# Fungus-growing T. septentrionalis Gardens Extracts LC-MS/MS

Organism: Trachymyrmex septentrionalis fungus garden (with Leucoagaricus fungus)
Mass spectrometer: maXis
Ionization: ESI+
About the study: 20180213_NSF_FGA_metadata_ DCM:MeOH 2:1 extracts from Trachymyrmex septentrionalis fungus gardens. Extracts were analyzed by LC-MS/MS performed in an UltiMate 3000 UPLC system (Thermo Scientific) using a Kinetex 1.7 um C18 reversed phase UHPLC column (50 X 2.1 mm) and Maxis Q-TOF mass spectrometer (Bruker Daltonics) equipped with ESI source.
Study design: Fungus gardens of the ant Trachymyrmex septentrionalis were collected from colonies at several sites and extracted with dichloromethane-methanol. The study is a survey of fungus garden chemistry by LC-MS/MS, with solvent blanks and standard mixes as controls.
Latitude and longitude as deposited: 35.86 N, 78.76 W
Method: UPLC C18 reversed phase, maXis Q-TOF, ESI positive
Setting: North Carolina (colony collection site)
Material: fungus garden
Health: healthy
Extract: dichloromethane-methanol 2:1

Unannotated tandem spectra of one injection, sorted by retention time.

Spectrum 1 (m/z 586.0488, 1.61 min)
mz,intensity
129.1051,114
267.0022,117
290.9933,103
331.9597,215
366.0845,76
371.9619,108
383.1981,73
413.9889,66
475.9995,157
477.0010,74
477.9931,77
493.1367,60
496.1205,94
543.0048,63
558.0216,999
558.1008,76
559.0246,120
586.0402,244

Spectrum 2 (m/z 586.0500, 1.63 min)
mz,intensity
225.9941,125
267.9371,106
272.9988,130
275.0145,114
278.0611,161
281.1388,158
287.9529,114
331.9591,158
356.9679,132
364.9710,198
387.0157,108
393.9695,186
447.0528,144
455.9965,184
475.9992,229
558.0178,999
559.0197,191
584.0128,166

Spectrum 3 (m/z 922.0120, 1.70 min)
mz,intensity
204.9324,127
246.8777,106
344.0604,160
396.9923,142
477.1821,91
581.8404,60
622.0350,91
632.0637,74
650.8721,140
677.9663,57
773.0765,94
862.9691,115
905.6313,74
922.0156,999

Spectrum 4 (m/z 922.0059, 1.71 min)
mz,intensity
116.9331,98
273.0989,173
300.8730,121
350.0267,151
432.0764,212
457.7537,130
542.0615,134
565.9094,85
608.7031,116
644.0141,100
645.1707,137
662.8843,132
691.1793,91
745.3221,96
793.7186,132
802.1838,135
836.6859,118
921.9927,999

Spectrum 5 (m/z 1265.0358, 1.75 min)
mz,intensity
405.8291,128
460.8593,55
526.7582,53
564.6628,62
565.9015,90
582.4960,72
582.6308,67
643.9218,68
644.0115,999
644.9446,41
645.0316,53
685.0517,84
953.4780,37
1023.7901,94
1027.4984,70
1066.3214,144
1075.0032,50
1126.7955,43

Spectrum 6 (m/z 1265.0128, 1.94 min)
mz,intensity
297.1837,150
587.1442,86
588.9304,66
622.0197,206
643.9481,97
644.0093,999
647.0735,43
756.2416,110
820.8659,149
914.9724,95
944.8492,46
1025.1173,81
1081.0042,100
1091.0718,61
1158.6223,71
1204.8302,83
1236.9545,55

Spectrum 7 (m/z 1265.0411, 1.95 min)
mz,intensity
203.0208,73
242.1414,85
247.1293,84
293.1255,144
309.0875,97
513.3012,72
595.7789,80
607.1153,105
630.9709,125
635.7362,110
642.1277,75
644.0082,999
765.6332,65
886.6907,73
932.3303,67
1096.0138,96
1107.4855,87
1109.7994,82

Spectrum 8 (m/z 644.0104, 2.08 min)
mz,intensity
105.0035,77
289.0550,88
373.9633,88
421.9625,94
503.4215,99
517.9973,72
521.9968,68
540.0295,80
582.0085,92
583.0087,82
599.9487,79
602.0241,462
602.1432,75
619.9081,68
635.9820,79
637.9760,73
642.2112,79
644.0128,999

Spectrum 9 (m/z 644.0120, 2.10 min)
mz,intensity
192.0787,118
269.9370,101
279.0409,116
313.1959,84
388.9452,76
455.9596,83
477.9897,81
517.1111,100
517.9978,71
540.0229,100
541.9895,81
544.6828,98
582.0142,196
602.0245,513
637.9723,96
639.9681,107
641.0071,115
644.0031,999

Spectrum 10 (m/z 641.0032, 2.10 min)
mz,intensity
262.1710,83
281.0710,78
290.9310,99
331.0908,176
338.8184,77
374.9890,95
393.9896,77
413.2572,73
465.2105,73
481.9763,111
502.0032,83
551.6677,92
583.0098,176
602.0219,999
603.0315,147
622.0427,111
637.9857,111
641.0089,290

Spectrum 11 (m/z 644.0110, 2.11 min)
mz,intensity
259.0040,96
280.9773,127
286.8776,124
314.0326,107
441.0304,116
538.0110,169
559.9333,104
563.0182,122
582.0128,93
602.0251,577
603.0251,241
605.0600,105
617.9659,131
622.0358,104
637.8663,101
637.9835,102
640.9966,133
644.0057,999

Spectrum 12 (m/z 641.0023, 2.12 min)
mz,intensity
244.1216,95
279.0477,98
319.0287,109
333.1396,99
431.1370,148
534.0319,93
539.9873,132
560.1635,75
577.1472,102
582.0240,148
600.1174,75
601.9210,89
602.0201,999
603.0225,213
617.9410,123
621.9418,80
637.9651,155
641.0112,461

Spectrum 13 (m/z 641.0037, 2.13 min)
mz,intensity
278.8902,116
317.1136,84
319.0511,102
334.0294,129
411.0519,85
455.9894,94
471.2297,85
517.9846,105
538.0367,85
540.0145,79
599.9844,79
601.9318,75
602.0192,999
603.0170,381
604.0225,117
619.9679,98
637.9947,93
640.9996,175

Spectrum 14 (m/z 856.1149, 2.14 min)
mz,intensity
196.0439,100
305.1398,96
419.0100,61
420.8328,78
463.0302,66
506.8838,82
516.7794,65
529.0438,69
602.0153,71
622.0347,72
644.0106,999
645.0110,300
646.0076,107
664.0576,65
664.7418,59
694.4347,76
735.9432,72
795.8944,83

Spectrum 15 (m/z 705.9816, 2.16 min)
mz,intensity
209.1570,165
238.9968,120
270.0050,160
382.8362,112
414.7492,191
416.0241,189
436.9848,124
545.2085,118
554.9318,164
602.0191,455
622.0118,229
622.0706,124
639.9629,122
644.0090,999
660.0237,164
685.9728,181
686.2336,136
705.9912,750

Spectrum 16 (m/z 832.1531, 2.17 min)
mz,intensity
164.9170,37
211.0933,46
211.1328,999
212.1384,147
213.1415,44
233.1089,49
357.0628,40
425.4745,48
479.4952,69
482.9255,46
494.9500,44
510.9955,62
533.9712,36
534.6450,39
536.6276,39
585.0785,37
627.7188,54
644.0181,143

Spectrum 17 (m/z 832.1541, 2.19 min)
mz,intensity
196.0177,31
211.1316,999
212.1325,202
232.9270,29
250.9305,38
337.0317,35
396.1468,24
514.9406,29
532.7236,44
609.3588,37
616.9927,26
622.0182,34
644.0045,277
645.0194,34
676.0232,26
681.7557,37
703.1726,30
829.0365,38

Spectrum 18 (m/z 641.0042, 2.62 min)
mz,intensity
169.9625,101
195.0499,81
376.9937,165
449.0956,92
478.0102,126
517.9338,120
518.0018,203
522.0408,91
528.9549,97
539.9454,109
540.9689,78
541.0219,73
583.9981,84
599.9579,80
602.0284,999
603.0319,264
631.0082,115
639.1632,74

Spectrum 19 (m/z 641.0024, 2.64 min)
mz,intensity
300.9716,183
311.0016,134
379.0120,121
424.8094,147
455.9478,166
456.0084,170
456.9752,200
458.2118,128
477.9070,128
510.2966,124
540.0046,262
540.9678,173
543.0734,156
582.0123,175
601.9748,128
602.0243,999
603.0056,117
622.0322,126

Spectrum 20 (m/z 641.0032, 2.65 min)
mz,intensity
211.1966,136
285.1623,157
300.9852,189
335.1511,167
342.0731,106
369.0028,113
369.8570,102
381.1191,141
382.9734,118
385.2331,107
393.9724,118
479.0045,187
521.9810,125
541.0379,120
583.0472,129
602.0197,999
603.0314,337
641.0058,155

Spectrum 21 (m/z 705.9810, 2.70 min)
mz,intensity
132.1019,191
168.0019,235
269.0409,174
279.0956,166
293.1102,142
328.0764,128
346.0731,140
463.1229,120
481.0898,146
602.0162,180
602.1000,150
619.9520,158
622.0361,259
637.1913,128
644.0161,338
644.0887,136
645.0148,142
705.9759,999

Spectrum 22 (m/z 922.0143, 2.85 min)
mz,intensity
320.1053,111
409.0350,133
449.0637,105
454.9316,108
503.0680,96
511.9935,124
518.5496,96
558.0631,133
562.2343,96
582.9138,103
600.9726,106
622.0175,327
659.9647,98
703.0853,90
728.0431,113
765.0805,91
786.0919,124
922.0051,999

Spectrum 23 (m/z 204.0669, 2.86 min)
mz,intensity
116.0448,54
120.0802,51
132.9735,73
144.0469,326
161.1182,97
161.9075,35
162.0099,89
162.0545,999
185.0300,115

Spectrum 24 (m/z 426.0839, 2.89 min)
mz,intensity
226.0498,222
242.0388,170
244.0601,263
253.0417,165
270.0498,170
271.0482,602
272.0685,186
289.0543,194
300.0619,181
316.0591,442
317.0690,165
328.0592,246
344.0562,545
372.0454,999
373.0533,312
390.0607,517
391.0653,152
408.0732,411

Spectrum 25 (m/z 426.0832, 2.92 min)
mz,intensity
243.0625,641
254.0283,211
271.0489,580
289.0608,281
298.0484,226
300.0693,284
316.0623,685
328.0551,278
344.0516,423
345.0562,245
346.0729,239
348.0577,412
364.0845,451
372.0518,999
373.0601,339
390.0668,564
391.0672,252
408.0712,821

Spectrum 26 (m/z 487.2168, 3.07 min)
mz,intensity
103.0376,96
140.0166,146
174.0552,115
176.0669,125
177.0510,126
197.0421,134
215.0514,93
226.1661,100
227.9702,143
243.0328,128
246.0833,92
304.0867,61
335.1101,107
379.0070,103
437.9488,62
438.0891,115
457.2967,61
487.2163,999

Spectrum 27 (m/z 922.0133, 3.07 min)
mz,intensity
297.1309,88
352.0106,87
385.0973,131
397.0577,115
421.1547,104
429.1229,110
455.1195,97
469.8929,154
519.0405,119
594.2181,89
597.3156,97
658.6425,91
661.2688,115
728.8962,112
771.0383,100
792.0704,96
799.4241,114
922.0121,999

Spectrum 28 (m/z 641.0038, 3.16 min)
mz,intensity
231.0559,98
264.0594,147
295.1993,153
305.0205,91
316.0540,88
317.0959,88
378.9952,102
385.0987,150
415.9626,133
443.0491,102
459.1663,167
518.0041,146
538.0121,98
539.9222,122
539.9789,104
602.0202,999
603.0355,271
613.6220,177

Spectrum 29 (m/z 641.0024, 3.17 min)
mz,intensity
259.1479,82
262.1461,77
294.0878,88
337.0663,72
341.2371,74
359.9820,99
373.1563,96
378.0992,71
415.1277,74
456.9779,139
477.1103,90
562.0409,75
582.0303,150
600.0880,73
602.0244,999
603.0357,97
622.2748,76
641.0070,306

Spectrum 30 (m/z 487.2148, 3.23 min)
mz,intensity
132.0628,83
140.0517,124
161.1341,86
169.0442,112
179.0467,93
185.1550,87
189.1634,118
215.9270,108
251.0195,103
269.1312,105
302.8777,84
335.1091,93
355.1750,105
378.0879,95
400.0790,146
414.1035,130
485.1692,91
487.2162,999

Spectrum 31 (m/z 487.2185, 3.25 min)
mz,intensity
121.0993,121
153.1234,145
173.1224,160
188.0913,170
235.1588,160
251.0823,116
253.1136,133
295.1932,178
329.9728,138
335.0879,166
335.1834,114
355.2206,114
356.1840,133
381.0248,123
411.1487,146
415.2486,114
484.0858,175
487.2119,999

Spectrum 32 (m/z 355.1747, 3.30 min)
mz,intensity
117.0750,140
120.0845,151
145.0631,95
147.0412,181
167.0430,137
173.1292,163
191.1385,149
203.0537,372
212.0510,123
247.0145,95
257.1179,132
258.1312,149
274.1499,133
322.0040,128
326.1794,133
337.2125,186
353.1100,116
355.1710,999

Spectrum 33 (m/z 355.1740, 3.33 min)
mz,intensity
99.0831,179
149.0638,177
153.0163,106
195.0795,159
198.0027,97
199.1850,84
203.0473,89
208.0877,98
210.0570,111
240.0635,125
240.1030,84
261.9590,64
263.0717,84
276.1581,81
293.0935,145
309.0428,136
318.0431,91
355.1773,999

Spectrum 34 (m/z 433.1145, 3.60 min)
mz,intensity
145.0303,113
149.0241,121
175.1422,109
177.0897,101
215.1297,146
246.1599,90
251.0398,107
272.1073,127
275.0184,106
275.0516,92
284.9273,75
287.0572,999
289.1758,79
290.1406,99
313.2131,135
318.9798,83
339.1967,93
360.1418,79

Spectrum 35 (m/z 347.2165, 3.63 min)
mz,intensity
127.0786,165
143.0915,92
149.1309,116
156.1149,172
159.0218,153
164.0734,165
167.0705,91
170.1028,116
172.0364,153
200.1289,999
201.1150,113
202.1389,77
264.0163,148
270.1938,116
271.1220,111
294.9786,116
327.0802,108
331.2191,91

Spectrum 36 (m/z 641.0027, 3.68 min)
mz,intensity
116.0362,86
243.9354,73
255.0429,79
281.7464,86
290.1703,76
308.9828,79
320.9835,88
405.1540,134
415.4934,82
430.0463,86
477.9945,139
492.1592,75
541.3430,76
543.1497,76
593.1895,81
602.0217,999
622.0187,73
641.0002,101

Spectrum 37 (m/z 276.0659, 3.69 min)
mz,intensity
116.0119,122
119.0804,77
153.0141,84
201.0486,88
202.1067,68
211.1232,88
212.8621,101
217.1935,80
219.0629,94
248.0792,80
276.0651,999

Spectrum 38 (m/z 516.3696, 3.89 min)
mz,intensity
100.9482,114
121.1048,109
189.1426,106
196.0986,113
205.1572,108
209.1319,91
238.0425,115
247.1772,121
267.1949,118
293.1420,96
315.1678,141
363.2744,93
375.2010,111
484.3692,93
485.3440,147
487.3579,90
513.2853,119
516.3653,999

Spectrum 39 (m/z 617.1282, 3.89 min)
mz,intensity
147.0457,229
287.0506,258
325.2610,191
330.0159,211
331.0790,166
351.9471,249
353.1667,267
354.9258,164
444.3387,182
476.0261,166
477.9782,330
499.1649,177
540.0035,999
553.1466,191
557.3010,189
558.0116,323
602.0674,234
617.1205,730

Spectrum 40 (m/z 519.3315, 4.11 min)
mz,intensity
121.1005,297
135.1211,292
147.0813,556
147.1154,539
161.0902,372
161.1303,357
173.1324,392
185.1341,464
187.1535,657
189.1275,342
191.1445,379
203.1433,624
217.1243,435
233.1495,739
249.1517,549
267.1683,369
437.3032,629
473.3358,999

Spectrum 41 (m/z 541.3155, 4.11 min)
mz,intensity
125.0611,180
158.0262,157
160.9661,193
181.0620,147
201.0145,147
212.1648,116
240.1170,124
255.1804,144
302.1009,113
335.1765,120
341.2161,116
358.2097,118
362.9899,134
369.1987,256
402.8779,120
437.1938,147
502.3528,118
541.3081,999

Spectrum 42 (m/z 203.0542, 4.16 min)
mz,intensity
97.0094,67
118.0581,97
125.0094,197
125.0941,93
126.0170,114
127.0179,96
141.0703,93
147.1151,74
155.0822,54
162.9649,106
184.0246,70
185.0403,447
186.0481,999
186.9011,34
188.0501,39

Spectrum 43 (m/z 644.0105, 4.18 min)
mz,intensity
187.0608,203
189.1238,199
249.1355,164
254.9020,195
324.1558,170
341.0577,170
437.3427,160
472.2415,158
507.2680,170
517.6924,219
518.0003,282
581.9999,272
598.1928,158
602.0208,999
603.0219,422
603.1367,192
642.2215,203
644.0028,438

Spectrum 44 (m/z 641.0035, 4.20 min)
mz,intensity
184.0625,269
235.1023,212
242.2031,267
250.0743,205
322.9472,174
381.1447,241
469.3656,171
489.1094,180
568.2562,205
576.1011,171
577.0428,171
593.9601,184
602.0179,999
604.0262,220
610.2316,207
638.4125,199
639.0308,184
639.2227,176

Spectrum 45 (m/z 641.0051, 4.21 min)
mz,intensity
193.0896,128
267.0008,101
343.1351,106
373.2411,126
380.0651,106
384.0298,118
455.9914,122
518.0145,103
539.9913,106
540.0102,122
575.1387,117
582.0157,117
601.8311,115
602.0152,999
603.0275,150
622.0273,108
631.0205,124
637.3416,107

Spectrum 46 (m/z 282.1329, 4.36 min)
mz,intensity
153.0447,73
155.0472,117
164.0348,66
166.0480,710
167.0531,111
172.0920,106
180.0156,64
180.0654,395
193.1157,66
201.1995,57
204.1017,44
216.1320,95
219.0977,86
222.1140,999
223.1200,306
242.1786,71
254.2460,34

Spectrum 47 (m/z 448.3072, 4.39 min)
mz,intensity
97.0620,128
99.0452,153
111.0716,169
121.1027,156
143.0841,113
200.0814,134
205.0698,136
235.0397,124
239.1015,144
243.0601,140
249.1660,142
257.0561,153
258.1464,112
277.2139,128
348.0509,112
371.2154,124
411.2575,148
448.3066,999

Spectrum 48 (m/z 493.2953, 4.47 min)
mz,intensity
109.1029,168
123.1211,172
129.0946,192
133.0994,211
135.1142,185
148.1289,202
161.1382,325
173.0959,353
205.0326,183
209.0771,211
213.1713,192
231.1761,269
249.1334,168
249.1843,999
281.2203,267
345.1799,168
380.1865,194
491.2769,205

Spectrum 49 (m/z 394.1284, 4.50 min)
mz,intensity
105.0718,999
106.0747,151
187.1122,105
195.1288,134
205.0293,120
209.1404,99
215.0918,101
217.0210,111
217.0985,86
244.9588,117
249.9690,125
257.9280,89
275.1088,119
301.0572,162
329.1794,83
356.2601,101
359.2622,85
376.1168,107

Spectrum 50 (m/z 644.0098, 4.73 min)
mz,intensity
143.0051,202
147.9468,168
189.1638,197
281.2394,189
315.1812,225
336.9529,204
340.6532,168
347.0984,168
406.1847,227
488.1593,176
501.7411,157
582.2435,172
591.1652,197
602.0201,999
602.2970,168
604.0167,155
622.0338,187
641.0009,258

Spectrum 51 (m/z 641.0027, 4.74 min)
mz,intensity
127.0363,108
187.1575,123
189.1121,107
271.1263,103
273.1880,111
282.1408,97
318.1909,108
365.0756,137
415.0163,137
434.1776,129
515.2496,121
528.3415,133
548.2658,98
582.0274,230
591.3768,111
602.0251,999
603.0233,112
639.3268,98

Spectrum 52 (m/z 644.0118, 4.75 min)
mz,intensity
121.1026,291
172.8937,225
209.0664,217
225.0802,200
259.0504,192
298.8242,283
309.1299,192
435.9221,261
479.1552,198
497.0759,327
504.1444,274
512.1360,214
602.0234,999
602.0787,316
619.8483,241
619.9602,230
624.3270,239
637.9792,200

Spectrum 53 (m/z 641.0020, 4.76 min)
mz,intensity
209.1206,147
261.1410,171
261.1780,149
267.2688,211
271.0840,145
326.1744,177
398.8406,197
427.1787,213
464.2829,199
492.9959,149
523.2294,169
540.0294,173
540.9256,145
547.6323,189
587.3013,149
602.0258,999
604.0328,225
622.0251,171

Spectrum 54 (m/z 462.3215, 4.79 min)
mz,intensity
120.0800,44
123.0808,50
136.1314,44
187.1496,53
190.1295,85
191.1067,45
211.0597,51
219.0048,47
223.1395,38
271.1252,44
293.1956,42
303.1512,54
325.0767,40
359.2488,44
387.2408,54
413.1484,47
438.9995,44
462.3251,999

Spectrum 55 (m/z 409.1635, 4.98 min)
mz,intensity
107.0878,95
115.0074,136
136.0688,131
177.0652,135
177.1275,132
182.9941,112
211.0992,109
213.1098,76
238.1219,101
255.9135,96
291.0837,112
309.1468,81
313.1552,85
323.2155,91
345.2352,79
366.1589,108
407.2390,157
409.1667,999

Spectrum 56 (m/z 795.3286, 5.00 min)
mz,intensity
189.1254,112
228.1883,122
244.0775,124
345.1271,111
366.8207,100
381.1909,97
392.0314,106
393.1869,117
409.1639,999
410.1646,208
411.1624,117
484.2829,89
605.2764,88
608.0474,105
619.2644,99
691.9099,106
729.9235,133
731.9289,136

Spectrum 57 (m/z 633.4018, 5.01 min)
mz,intensity
105.0654,50
217.1564,53
241.1214,52
269.2285,51
293.1357,54
313.2121,60
358.1738,52
389.3210,52
425.3351,102
425.3650,69
426.3558,58
432.2148,54
452.2239,61
467.6867,87
471.3460,999
472.3455,385
527.2723,50
631.3785,55

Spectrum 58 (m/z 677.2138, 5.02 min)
mz,intensity
152.0603,145
257.1596,234
301.0090,192
356.2605,145
431.0304,169
471.2592,155
491.2674,141
512.1255,141
531.1534,237
536.9568,145
541.9641,155
551.2278,200
572.9989,148
617.2794,166
635.4183,152
636.2925,187
674.2245,150
677.2105,999

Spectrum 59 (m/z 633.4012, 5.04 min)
mz,intensity
120.0771,63
123.0540,62
134.0907,48
135.0990,50
136.0399,52
139.0751,64
145.1080,73
203.1802,50
229.1884,59
233.1317,55
259.0657,51
297.2566,60
349.0450,68
363.3116,50
471.3481,999
472.3542,439
473.3529,126
489.7021,48

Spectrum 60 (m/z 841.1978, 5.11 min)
mz,intensity
109.1058,67
118.0005,74
127.0393,121
147.0447,999
148.0444,231
175.1437,81
193.0307,78
259.0887,91
283.0671,79
317.2236,70
352.1299,89
389.1602,116
414.3259,71
571.8053,106
590.3135,90
591.2443,82
627.2558,132
815.9754,81

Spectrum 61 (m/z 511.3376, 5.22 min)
mz,intensity
161.1278,158
183.1159,133
187.1534,261
189.1634,133
197.1235,144
223.1558,144
233.0714,136
276.9607,173
290.1369,177
323.2175,136
382.3200,177
393.3406,169
395.2845,138
413.2339,150
445.2697,171
495.0374,158
496.0866,142
511.3375,999

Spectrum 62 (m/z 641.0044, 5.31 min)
mz,intensity
172.0782,348
194.1266,462
258.9095,432
279.1798,332
369.1640,487
379.1497,327
398.7086,504
405.3130,353
409.1816,332
521.1168,445
521.2350,332
529.0090,378
540.0098,600
565.2720,327
595.2438,462
602.0195,999
602.8005,344
639.3099,378

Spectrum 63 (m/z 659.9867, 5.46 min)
mz,intensity
107.0536,147
119.0913,163
135.0810,999
136.0856,151
169.0823,159
175.0844,153
177.0215,180
203.1835,185
209.1176,876
229.1275,183
232.1266,185
232.9258,147
271.1053,170
403.1883,143
431.0315,151
493.2494,237
556.6755,183
602.0251,217

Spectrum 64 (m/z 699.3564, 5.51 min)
mz,intensity
113.0070,56
125.0759,60
191.0653,53
197.0482,59
223.1456,58
249.0468,63
266.1503,53
347.1060,90
367.1832,80
370.6536,53
404.1705,51
517.3348,51
527.0641,75
537.3083,165
543.1794,71
621.3165,67
676.2657,57
699.3582,999

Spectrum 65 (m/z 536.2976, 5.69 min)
mz,intensity
104.0733,153
148.1181,204
152.1217,202
153.0902,179
163.1447,210
183.1141,177
185.0832,190
193.1172,167
203.1825,999
204.1805,190
263.1328,165
293.1318,196
337.1002,167
337.2840,324
343.2159,161
353.0064,190
472.3541,212
495.0070,179

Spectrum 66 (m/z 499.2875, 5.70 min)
mz,intensity
97.0652,129
102.0709,149
125.1138,124
141.0525,148
149.1289,114
171.0711,114
199.0203,678
217.0318,179
218.0416,190
277.1283,107
321.2104,111
323.2514,999
324.2549,294
365.2522,159
367.2715,113
483.3144,128
497.2860,149
499.2832,297

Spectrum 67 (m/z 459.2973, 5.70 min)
mz,intensity
111.0787,102
121.1040,286
123.1189,106
135.1177,130
141.0212,100
145.0995,74
149.1300,197
154.1367,68
159.0307,999
177.0447,164
177.1624,145
208.1814,89
213.1325,90
247.2372,142
265.2574,171
289.1840,73
341.2353,102
457.3249,75

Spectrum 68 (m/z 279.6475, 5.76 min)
mz,intensity
124.9996,235
154.9462,152
158.0388,157
161.1726,124
163.0727,116
165.0256,152
165.0570,140
165.0957,181
166.0439,118
167.0723,178
184.0734,999
185.0730,156
203.1127,242
220.0516,190
228.0994,202
240.1038,619
241.1018,171
262.0773,124

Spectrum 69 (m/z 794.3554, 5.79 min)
mz,intensity
105.0726,179
193.1032,212
257.1712,201
263.1483,167
287.0515,157
292.2074,197
444.9038,177
453.1763,153
494.2491,155
495.2561,277
531.8406,212
674.3113,210
675.3297,379
717.2995,175
730.0023,149
734.3611,332
735.3577,175
794.3523,999

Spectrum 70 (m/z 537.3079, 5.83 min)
mz,intensity
117.0720,965
163.0105,671
173.1019,714
184.0730,739
217.1948,730
222.1304,999
247.0348,697
283.0412,781
288.9397,680
319.1052,688
337.1990,764
337.2953,806
349.2150,865
409.0506,697
449.2058,730
473.2172,705
483.3190,739
535.3071,806

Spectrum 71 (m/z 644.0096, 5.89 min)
mz,intensity
157.0615,343
159.1137,349
175.0747,372
176.0788,388
210.1855,784
231.1728,887
238.1776,999
256.1877,611
297.2210,770
307.2035,856
325.2106,738
366.3033,358
394.2358,535
412.2441,566
429.2695,456
602.0197,556
641.3989,541
642.4098,576

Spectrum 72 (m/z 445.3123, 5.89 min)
mz,intensity
131.0279,48
147.1149,59
174.1015,39
180.8877,42
190.1426,55
195.0059,50
208.1265,40
245.1431,39
256.1788,65
323.1967,55
342.2068,56
357.1667,42
401.2500,39
411.1915,43
411.3598,55
426.1657,44
428.2920,39
445.3104,999

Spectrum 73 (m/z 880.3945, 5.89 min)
mz,intensity
114.0545,71
209.1197,91
211.1044,65
301.1485,62
318.1843,64
318.2286,84
378.2341,107
415.1915,66
437.0063,61
538.2954,83
622.0316,61
678.0182,62
760.3393,119
805.1546,100
820.3669,240
852.4950,62
878.4992,74
880.3993,999

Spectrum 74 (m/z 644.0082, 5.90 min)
mz,intensity
155.1411,287
208.0639,459
210.1822,627
212.1030,376
238.1801,999
256.1290,623
256.1897,367
279.2068,226
297.2205,674
307.2051,420
308.2040,229
325.2143,483
376.2234,623
394.2343,581
395.2350,305
405.2291,269
412.2443,345
642.4077,259
